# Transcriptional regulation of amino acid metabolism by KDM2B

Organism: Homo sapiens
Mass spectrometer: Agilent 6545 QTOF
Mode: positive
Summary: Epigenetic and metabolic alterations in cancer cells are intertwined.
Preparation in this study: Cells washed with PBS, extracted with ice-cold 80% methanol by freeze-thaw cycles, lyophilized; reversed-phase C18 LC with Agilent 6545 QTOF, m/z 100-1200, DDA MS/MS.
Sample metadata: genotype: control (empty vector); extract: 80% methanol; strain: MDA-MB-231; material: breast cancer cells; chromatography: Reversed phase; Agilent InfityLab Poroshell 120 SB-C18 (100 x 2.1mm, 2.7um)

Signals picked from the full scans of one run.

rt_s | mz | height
472 | 950.8883 | 4.5e5
472 | 277.1173 | 3.4e5
472 | 795.2422 | 3.0e5
472 | 596.6833 | 1.9e5
472 | 594.5594 | 1.8e5
472 | 795.5762 | 1.7e5
472 | 374.0619 | 1.5e5
473 | 524.2535 | 4.0e5
473 | 415.2530 | 3.8e5
473 | 446.2581 | 3.3e5
473 | 540.2477 | 3.2e5
473 | 476.2870 | 2.8e5
473 | 277.6352 | 2.2e5
473 | 460.3107 | 3.0e5
473 | 371.2070 | 2.3e5
473 | 366.2013 | 1.6e5
473 | 679.3522 | 1.6e5
476 | 314.1958 | 2.5e5
476 | 235.1686 | 2.1e5
476 | 274.1644 | 1.1e6
476 | 302.1957 | 9.6e5
476 | 286.1642 | 3.2e5
477 | 217.1064 | 3.4e5
478 | 113.0598 | 2.8e5
479 | 188.1281 | 3.1e5
479 | 186.1120 | 2.2e5
479 | 320.1693 | 2.2e5
479 | 316.1747 | 1.8e5
479 | 231.1700 | 1.8e5
480 | 233.1856 | 3.2e5
480 | 303.1986 | 1.5e5
480 | 620.0348 | 2.9e5
480 | 666.8403 | 2.0e5
481 | 667.0933 | 3.2e5
481 | 120.0808 | 2.2e5
481 | 888.7879 | 1.8e5
483 | 457.2518 | 2.9e5
484 | 177.9801 | 3.2e5
484 | 688.2946 | 2.2e5
484 | 346.1856 | 1.8e5
484 | 130.9874 | 1.8e5
484 | 224.1276 | 1.7e5
484 | 187.0074 | 1.5e5
485 | 215.1533 | 1.7e5
487 | 848.3826 | 2.6e5
488 | 252.5742 | 1.8e5
488 | 424.1889 | 1.7e5
488 | 410.1736 | 7.1e5
488 | 394.1785 | 6.9e5
488 | 212.5979 | 3.6e5
488 | 183.1010 | 2.2e5
488 | 427.9108 | 1.7e5
488 | 527.1803 | 1.5e5
489 | 266.1592 | 2.1e5
489 | 238.1068 | 1.8e5
490 | 416.2482 | 2.1e5
490 | 332.2063 | 1.8e5
490 | 264.1434 | 2.7e5
490 | 481.2104 | 1.6e5
491 | 236.1122 | 5.9e5
491 | 285.6093 | 5.2e5
492 | 602.3191 | 1.7e5
492 | 364.2317 | 2.6e5
492 | 475.2390 | 2.0e5
493 | 777.8826 | 1.9e5
493 | 840.9242 | 1.8e5
494 | 840.6379 | 3.4e5
494 | 735.6223 | 2.3e5
494 | 136.0615 | 2.1e5
494 | 905.0741 | 2.0e5
494 | 980.6594 | 1.7e5
495 | 306.2264 | 2.5e5
495 | 218.1380 | 3.7e5
495 | 599.3448 | 2.8e5
495 | 320.2058 | 2.2e5
495 | 292.1744 | 1.8e5
495 | 980.4928 | 1.7e5
496 | 257.1851 | 6.0e5
496 | 360.2009 | 2.4e5
496 | 905.3800 | 2.4e5
496 | 332.1694 | 2.2e5
496 | 840.7790 | 1.8e5
497 | 490.2842 | 2.2e5
497 | 459.2793 | 2.8e5
497 | 504.3377 | 2.0e5
497 | 520.3134 | 1.9e5
498 | 392.1612 | 3.4e5
499 | 830.1996 | 2.2e5
499 | 830.3994 | 1.7e5
500 | 830.0005 | 2.5e5
500 | 1037.2468 | 1.7e5
502 | 226.1582 | 5.4e5
502 | 948.4608 | 5.5e5
502 | 758.7709 | 2.7e5
502 | 759.1718 | 1.9e5
503 | 290.1951 | 5.9e5
503 | 948.2117 | 4.8e5
503 | 947.9628 | 2.5e5
503 | 360.2367 | 2.4e5
503 | 460.1202 | 2.3e5
